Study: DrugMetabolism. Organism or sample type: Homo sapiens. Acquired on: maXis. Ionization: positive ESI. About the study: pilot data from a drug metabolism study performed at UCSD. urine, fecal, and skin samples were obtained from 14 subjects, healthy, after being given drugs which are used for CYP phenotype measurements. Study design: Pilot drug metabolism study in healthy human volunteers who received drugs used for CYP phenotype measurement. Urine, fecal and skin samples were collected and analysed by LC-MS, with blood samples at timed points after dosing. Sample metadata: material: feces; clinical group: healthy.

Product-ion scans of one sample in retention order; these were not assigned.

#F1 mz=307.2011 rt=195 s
{126.0816, 87}
{163.8911, 126}
{182.1165, 718}
{183.1186, 117}
{225.1007, 110}
{247.1780, 278}
{247.2058, 172}
{261.0351, 97}
{276.1122, 104}
{286.1313, 91}
{304.3267, 91}
{305.0233, 107}
{305.1806, 120}
{307.2043, 1000}

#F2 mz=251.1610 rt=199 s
{109.0975, 55}
{137.0520, 62}
{171.1082, 43}
{172.9858, 75}
{179.9539, 50}
{202.1175, 59}
{207.1008, 50}
{219.0448, 57}
{230.1350, 71}
{233.1477, 46}
{249.0336, 43}
{251.1631, 1000}

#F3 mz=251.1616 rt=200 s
{136.9662, 65}
{157.9417, 62}
{164.1221, 56}
{168.9435, 80}
{168.9865, 74}
{191.0565, 77}
{215.0241, 74}
{221.0856, 74}
{232.0683, 71}
{233.1473, 59}
{236.9630, 83}
{238.1064, 112}
{249.1417, 56}
{251.1595, 1000}

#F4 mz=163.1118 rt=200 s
{93.0318, 38}
{97.9836, 40}
{101.0280, 40}
{105.0287, 1000}
{106.0284, 71}
{107.0152, 61}
{107.0673, 45}
{109.0148, 49}
{127.0894, 54}
{135.0410, 38}
{137.0511, 78}
{139.9828, 42}
{145.0611, 101}
{145.1032, 37}

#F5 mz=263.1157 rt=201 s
{135.0540, 44}
{135.1159, 44}
{148.0433, 59}
{156.9914, 39}
{191.0141, 66}
{191.0905, 39}
{196.0520, 83}
{200.2359, 50}
{201.1033, 76}
{205.1218, 44}
{214.1070, 44}
{219.0542, 107}
{261.1098, 1000}
{263.1150, 267}

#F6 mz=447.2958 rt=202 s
{85.0253, 54}
{147.0486, 50}
{179.0013, 37}
{209.1031, 42}
{243.0658, 38}
{265.1019, 37}
{313.1757, 41}
{325.1487, 42}
{326.1031, 43}
{343.6866, 42}
{367.1824, 62}
{422.1729, 39}
{445.2241, 84}
{447.2927, 1000}

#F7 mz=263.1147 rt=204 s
{261.1083, 1000}
{261.1546, 36}
{263.1163, 337}

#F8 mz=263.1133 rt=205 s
{261.1093, 1000}
{263.1171, 299}

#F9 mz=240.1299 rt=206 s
{105.0287, 182}
{117.0866, 142}
{123.0412, 21}
{163.0729, 1000}
{164.0763, 89}

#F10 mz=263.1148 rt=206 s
{261.1086, 1000}
{263.1148, 309}

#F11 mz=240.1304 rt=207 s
{105.0284, 212}
{117.0871, 132}
{163.0726, 1000}
{164.0770, 86}

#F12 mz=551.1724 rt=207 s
{181.0947, 154}
{197.0125, 163}
{215.0168, 120}
{258.1028, 117}
{261.1038, 149}
{295.0864, 474}
{313.0498, 271}
{313.1026, 126}
{315.0495, 120}
{331.0622, 1000}
{332.0716, 386}
{333.0585, 417}
{515.1995, 794}
{516.2026, 180}

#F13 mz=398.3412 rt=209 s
{153.0179, 42}
{199.1393, 51}
{237.1488, 42}
{277.1840, 46}
{288.0819, 53}
{292.1285, 62}
{301.0776, 55}
{337.0861, 61}
{338.1086, 112}
{339.1243, 48}
{357.1610, 42}
{364.2016, 53}
{378.2387, 46}
{398.3402, 1000}

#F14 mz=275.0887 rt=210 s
{143.1048, 52}
{157.0835, 120}
{173.0945, 47}
{196.0565, 55}
{202.0733, 65}
{229.1556, 83}
{234.9032, 44}
{250.1588, 49}
{259.1704, 68}
{264.1213, 81}
{275.0906, 1000}

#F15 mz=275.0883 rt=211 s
{129.9818, 61}
{132.0712, 91}
{157.0770, 88}
{169.1194, 47}
{198.0979, 58}
{215.0607, 52}
{215.1611, 75}
{224.1037, 66}
{247.1188, 83}
{249.0588, 58}
{254.0766, 69}
{260.0677, 52}
{265.0054, 50}
{275.0862, 1000}

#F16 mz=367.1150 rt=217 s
{137.0928, 46}
{165.0794, 62}
{179.1072, 58}
{180.9854, 62}
{218.9833, 50}
{256.9780, 67}
{261.0323, 58}
{299.1098, 46}
{311.1333, 54}
{349.0879, 46}
{365.1335, 1000}
{365.1803, 110}
{365.2372, 56}
{367.1132, 763}

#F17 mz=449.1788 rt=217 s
{97.0970, 93}
{102.0632, 90}
{241.1448, 84}
{271.2025, 90}
{304.0879, 81}
{307.1334, 87}
{333.0931, 96}
{381.0738, 99}
{387.0620, 81}
{389.8383, 87}
{410.8691, 99}
{413.3139, 147}
{429.2565, 90}
{449.1783, 1000}

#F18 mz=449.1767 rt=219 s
{149.0547, 30}
{159.0781, 30}
{175.0676, 26}
{285.0608, 36}
{315.0706, 41}
{333.0908, 77}
{383.3179, 28}
{384.1914, 37}
{416.3166, 27}
{431.7180, 29}
{447.2334, 47}
{447.2677, 33}
{447.3093, 27}
{449.1794, 1000}

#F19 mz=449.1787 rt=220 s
{89.0554, 194}
{99.0742, 50}
{149.0184, 62}
{149.0570, 285}
{152.0658, 47}
{187.1077, 47}
{193.0841, 179}
{194.0853, 47}
{229.0661, 77}
{262.1233, 47}
{277.1421, 56}
{429.2076, 65}
{429.3377, 59}
{449.1776, 1000}

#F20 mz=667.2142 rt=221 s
{163.0760, 53}
{193.0529, 84}
{259.0883, 53}
{287.1415, 76}
{311.0867, 60}
{337.1014, 347}
{337.1338, 79}
{338.1076, 148}
{353.0998, 1000}
{354.0991, 81}
{460.1953, 48}
{547.2861, 64}
{573.6434, 60}
{578.9491, 52}

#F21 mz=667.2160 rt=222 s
{167.0659, 89}
{322.2216, 73}
{337.1022, 440}
{338.1168, 94}
{351.9435, 79}
{353.1006, 1000}
{353.2318, 94}
{354.1125, 188}
{363.0907, 86}
{424.1838, 86}
{462.2685, 73}
{548.7897, 84}
{568.2839, 81}
{665.2854, 89}

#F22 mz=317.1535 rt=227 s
{83.0774, 57}
{105.0303, 125}
{149.0560, 1000}
{162.0519, 66}
{180.1005, 468}
{181.1036, 76}
{181.1601, 55}
{203.0392, 58}
{224.0616, 72}
{250.9376, 49}
{255.1568, 62}
{279.0818, 49}
{299.2192, 51}
{303.1748, 185}

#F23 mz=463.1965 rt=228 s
{98.0962, 27}
{149.0698, 26}
{166.0482, 25}
{180.0993, 45}
{259.1495, 27}
{269.1346, 37}
{271.2008, 25}
{300.0803, 28}
{328.1174, 26}
{342.1497, 25}
{347.1104, 112}
{372.7461, 44}
{413.1507, 32}
{463.1920, 1000}

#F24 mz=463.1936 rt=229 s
{165.0898, 57}
{184.0714, 70}
{185.0206, 57}
{243.0871, 53}
{267.0593, 61}
{337.2316, 55}
{346.9326, 55}
{368.1979, 88}
{369.1490, 53}
{417.2270, 68}
{427.0636, 66}
{460.3435, 61}
{461.2856, 81}
{463.1943, 1000}

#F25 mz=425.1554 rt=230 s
{142.9351, 70}
{158.1001, 93}
{176.1533, 93}
{270.1543, 65}
{301.1350, 85}
{305.1887, 90}
{314.1173, 70}
{340.1265, 67}
{363.2362, 65}
{365.1361, 168}
{367.1794, 75}
{414.5034, 83}
{423.2199, 85}
{425.1559, 1000}

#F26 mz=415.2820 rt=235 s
{169.1001, 74}
{201.1695, 91}
{263.2040, 152}
{281.1154, 76}
{283.0264, 74}
{286.1424, 86}
{339.2763, 246}
{357.2791, 1000}
{358.2842, 218}
{371.2105, 162}
{385.1458, 79}
{397.2626, 81}
{413.1116, 84}
{413.2241, 76}

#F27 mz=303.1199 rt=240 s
{121.0958, 59}
{132.9717, 64}
{202.9776, 53}
{213.0378, 59}
{216.9992, 59}
{229.0349, 69}
{229.1084, 80}
{240.0597, 93}
{244.9511, 69}
{257.0665, 61}
{259.0087, 51}
{266.2185, 72}
{287.1872, 120}
{303.1192, 1000}

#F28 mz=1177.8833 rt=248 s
{339.2701, 47}
{357.2791, 1000}
{358.2824, 260}
{359.2857, 46}
{375.2897, 247}
{376.2934, 62}
{393.3008, 30}
{767.5837, 61}
{785.5911, 917}
{786.5952, 512}
{787.5992, 134}
{788.6011, 23}

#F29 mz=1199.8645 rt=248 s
{415.2826, 879}
{416.2865, 193}
{417.2892, 38}
{433.2934, 134}
{434.2958, 29}
{807.5739, 1000}
{808.5781, 515}
{809.5792, 125}
{810.5850, 25}

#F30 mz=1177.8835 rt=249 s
{339.2666, 36}
{357.2791, 994}
{358.2821, 240}
{359.2794, 28}
{375.2892, 260}
{376.2921, 70}
{393.2960, 25}
{767.5811, 64}
{768.5884, 38}
{783.5785, 24}
{785.5908, 1000}
{786.5953, 516}
{787.5986, 156}
{788.6040, 24}

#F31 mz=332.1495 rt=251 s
{105.0289, 39}
{149.0567, 1000}
{150.0596, 73}
{179.0010, 21}
{267.0542, 21}

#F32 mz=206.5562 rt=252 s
{81.0186, 72}
{90.9455, 66}
{105.0283, 1000}
{106.0301, 57}
{135.0813, 75}
{158.0712, 69}
{178.9994, 129}
{194.9703, 54}
{195.0456, 189}
{196.1151, 77}
{197.0158, 149}
{198.0919, 77}
{204.0547, 292}
{204.9962, 75}

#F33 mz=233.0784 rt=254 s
{105.0291, 83}
{127.0478, 72}
{150.9296, 55}
{172.9609, 52}
{191.0797, 69}
{205.9487, 61}
{233.0772, 1000}

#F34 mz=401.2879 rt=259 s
{101.0533, 43}
{105.0275, 49}
{149.0618, 37}
{178.0342, 40}
{235.0884, 50}
{304.1272, 38}
{335.9982, 52}
{339.1861, 44}
{356.0032, 38}
{356.9893, 38}
{363.2010, 37}
{376.9954, 84}
{383.3302, 74}
{401.2897, 1000}

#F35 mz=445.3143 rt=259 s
{133.1002, 89}
{182.0569, 86}
{211.1499, 86}
{233.1158, 93}
{289.1591, 89}
{291.9689, 86}
{310.9660, 77}
{331.7110, 89}
{342.8746, 70}
{373.2108, 102}
{410.3059, 89}
{411.1612, 80}
{443.2170, 102}
{445.3138, 1000}

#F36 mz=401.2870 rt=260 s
{162.0617, 19}
{224.0234, 25}
{269.9418, 20}
{271.2057, 20}
{285.1447, 20}
{323.0342, 20}
{342.7523, 29}
{345.1425, 30}
{356.9964, 20}
{359.9843, 26}
{367.9808, 27}
{399.3138, 34}
{399.3564, 20}
{401.2873, 1000}

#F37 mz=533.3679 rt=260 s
{125.0847, 51}
{177.1325, 68}
{204.1336, 53}
{263.0295, 57}
{342.9833, 53}
{382.0050, 57}
{483.5402, 55}
{491.0603, 63}
{496.2511, 53}
{530.3492, 65}
{531.2938, 55}
{531.3214, 68}
{531.8174, 68}
{533.3668, 1000}

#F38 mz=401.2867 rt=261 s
{151.0384, 19}
{189.1619, 15}
{289.2175, 17}
{303.2347, 12}
{307.2008, 15}
{321.2472, 15}
{331.9982, 12}
{341.9658, 13}
{356.9943, 15}
{368.1632, 16}
{378.0320, 18}
{399.0522, 15}
{399.2437, 13}
{401.2876, 1000}

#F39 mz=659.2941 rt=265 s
{83.0419, 55}
{175.0914, 69}
{219.1068, 74}
{328.0118, 62}
{337.1011, 138}
{345.1805, 1000}
{346.1817, 133}
{350.1705, 76}
{352.1786, 78}
{357.1482, 64}
{373.8218, 74}
{549.0366, 74}
{620.0746, 80}
{656.8782, 85}

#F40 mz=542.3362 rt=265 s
{133.0745, 76}
{155.1027, 60}
{177.1106, 74}
{232.1256, 58}
{302.2072, 60}
{333.1786, 56}
{337.1003, 81}
{345.1890, 72}
{368.2539, 60}
{464.3505, 56}
{510.5092, 60}
{539.1897, 116}
{540.3575, 60}
{542.3334, 1000}

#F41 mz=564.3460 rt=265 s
{89.0524, 220}
{209.0708, 75}
{245.2280, 70}
{288.1714, 89}
{306.1402, 72}
{321.1955, 89}
{338.1080, 75}
{455.0813, 96}
{509.0049, 89}
{523.0561, 110}
{552.0466, 72}
{561.6495, 231}
{562.3804, 115}
{564.3494, 1000}

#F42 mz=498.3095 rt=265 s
{89.0536, 82}
{133.0842, 163}
{146.0926, 33}
{165.0875, 36}
{177.1001, 33}
{232.1301, 44}
{263.1642, 34}
{313.2690, 37}
{365.2266, 34}
{443.2068, 34}
{487.3238, 50}
{495.3129, 45}
{496.3432, 48}
{498.3097, 1000}

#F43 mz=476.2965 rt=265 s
{80.0488, 39}
{90.0605, 27}
{102.0611, 28}
{133.0835, 93}
{146.0881, 43}
{181.0753, 29}
{199.1273, 28}
{299.2024, 27}
{404.2310, 29}
{405.1620, 28}
{423.1656, 30}
{473.2877, 84}
{474.3315, 41}
{476.2970, 1000}

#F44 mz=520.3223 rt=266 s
{85.0922, 57}
{133.0846, 85}
{181.0836, 52}
{267.9872, 53}
{269.1344, 50}
{439.1698, 53}
{473.1107, 61}
{478.8178, 52}
{491.5973, 68}
{517.3312, 66}
{517.3734, 70}
{517.8454, 61}
{518.1956, 55}
{520.3192, 1000}

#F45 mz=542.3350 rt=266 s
{107.0803, 118}
{191.0524, 86}
{232.1278, 139}
{283.1470, 98}
{349.1965, 98}
{357.1588, 139}
{367.1911, 98}
{419.2520, 86}
{437.7542, 86}
{480.1796, 109}
{520.1710, 86}
{529.2654, 92}
{540.3017, 112}
{542.3358, 1000}

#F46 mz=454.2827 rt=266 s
{89.0504, 58}
{133.0811, 51}
{141.1629, 33}
{144.0775, 38}
{146.0451, 39}
{146.0911, 33}
{155.0887, 31}
{177.1104, 35}
{243.1529, 33}
{351.2019, 32}
{430.1770, 32}
{451.7743, 97}
{452.3129, 39}
{454.2827, 1000}

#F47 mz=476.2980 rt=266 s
{85.1035, 48}
{109.1003, 49}
{165.0871, 60}
{177.1115, 56}
{221.1391, 43}
{357.1371, 45}
{387.1503, 94}
{405.1571, 214}
{451.7633, 65}
{465.3042, 114}
{473.2850, 76}
{473.3560, 70}
{473.7953, 69}
{476.2980, 1000}

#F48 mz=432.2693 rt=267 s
{89.0531, 29}
{133.0798, 60}
{144.0758, 25}
{145.0593, 31}
{155.1014, 31}
{166.0833, 23}
{182.1459, 23}
{234.0817, 24}
{329.9740, 43}
{351.2007, 25}
{391.1768, 25}
{397.3045, 27}
{429.7614, 60}
{432.2695, 1000}

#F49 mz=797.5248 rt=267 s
{141.1658, 15}
{465.5161, 23}
{793.3788, 15}
{793.5881, 28}
{795.5414, 757}
{795.6385, 32}
{797.5254, 1000}

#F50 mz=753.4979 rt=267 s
{230.2200, 8}
{308.2104, 10}
{313.9019, 8}
{337.1177, 8}
{340.1499, 11}
{558.4239, 8}
{636.6170, 8}
{651.1194, 8}
{722.5723, 8}
{730.9530, 8}
{749.5508, 14}
{750.5480, 30}
{751.4760, 15}
{753.4975, 1000}

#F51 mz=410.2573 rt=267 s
{85.0921, 60}
{89.0554, 58}
{124.0743, 29}
{149.0596, 29}
{163.0724, 33}
{185.1849, 30}
{233.0681, 35}
{265.1430, 46}
{288.1366, 45}
{321.0101, 30}
{382.2599, 39}
{407.7478, 63}
{408.2680, 36}
{410.2545, 1000}

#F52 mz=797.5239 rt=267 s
{305.1924, 18}
{421.8871, 20}
{544.0959, 21}
{650.2137, 18}
{665.4151, 27}
{793.5646, 26}
{794.4733, 36}
{794.5718, 21}
{794.9759, 18}
{795.3174, 25}
{795.5430, 902}
{795.6326, 50}
{797.5213, 1000}

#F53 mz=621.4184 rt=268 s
{271.9316, 6}
{274.9307, 6}
{289.9433, 8}
{290.9272, 6}
{329.9560, 7}
{337.1053, 6}
{393.9718, 9}
{455.9868, 6}
{475.9922, 9}
{477.9916, 9}
{540.0079, 48}
{541.0098, 7}
{558.0121, 13}
{621.4192, 1000}

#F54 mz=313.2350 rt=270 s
{105.0305, 26}
{149.0585, 160}
{150.0601, 20}
{165.0909, 29}
{174.1201, 20}
{175.0586, 21}
{194.1084, 25}
{197.0969, 27}
{253.0143, 20}
{293.1618, 21}
{313.2357, 1000}

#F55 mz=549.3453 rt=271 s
{89.0543, 18}
{117.0878, 20}
{133.0830, 18}
{134.0873, 14}
{155.0966, 25}
{166.0817, 12}
{230.2178, 12}
{283.1633, 17}
{302.2071, 23}
{538.3487, 29}
{546.3337, 35}
{546.8578, 42}
{547.3707, 53}
{549.3427, 1000}

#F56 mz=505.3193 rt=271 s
{85.0927, 14}
{89.0543, 13}
{133.0825, 44}
{141.1654, 11}
{146.0877, 13}
{155.0958, 14}
{175.0949, 12}
{177.1080, 16}
{289.1641, 14}
{494.8251, 23}
{502.3081, 33}
{502.8082, 47}
{503.3554, 61}
{505.3173, 1000}

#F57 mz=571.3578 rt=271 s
{83.0815, 23}
{89.0554, 33}
{133.0835, 46}
{144.0727, 19}
{177.1096, 60}
{233.0920, 20}
{337.1082, 18}
{365.1408, 20}
{431.6661, 18}
{560.3528, 37}
{568.8771, 48}
{569.3146, 24}
{569.3730, 40}
{571.3570, 1000}

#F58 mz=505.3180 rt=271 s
{85.0958, 26}
{89.0534, 33}
{117.0866, 10}
{133.0829, 33}
{177.1108, 25}
{188.1031, 15}
{221.1368, 13}
{229.2136, 11}
{494.3321, 20}
{494.8313, 11}
{502.3079, 35}
{502.8238, 20}
{503.3527, 47}
{505.3174, 1000}

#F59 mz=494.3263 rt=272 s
{89.0554, 1000}
{133.0820, 599}
{166.0887, 339}
{185.1882, 323}
{188.0999, 296}
{210.1140, 189}
{280.1948, 192}
{289.1657, 274}
{333.1866, 391}
{461.2886, 225}
{469.2743, 700}
{469.7818, 469}
{481.2689, 260}
{491.7919, 199}

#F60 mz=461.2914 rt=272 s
{85.0942, 10}
{89.0539, 37}
{133.0827, 39}
{144.0728, 8}
{155.0961, 14}
{166.0857, 10}
{177.1099, 23}
{239.1388, 8}
{333.1902, 8}
{458.2840, 35}
{458.7835, 28}
{459.2896, 19}
{459.3289, 37}
{461.2906, 1000}
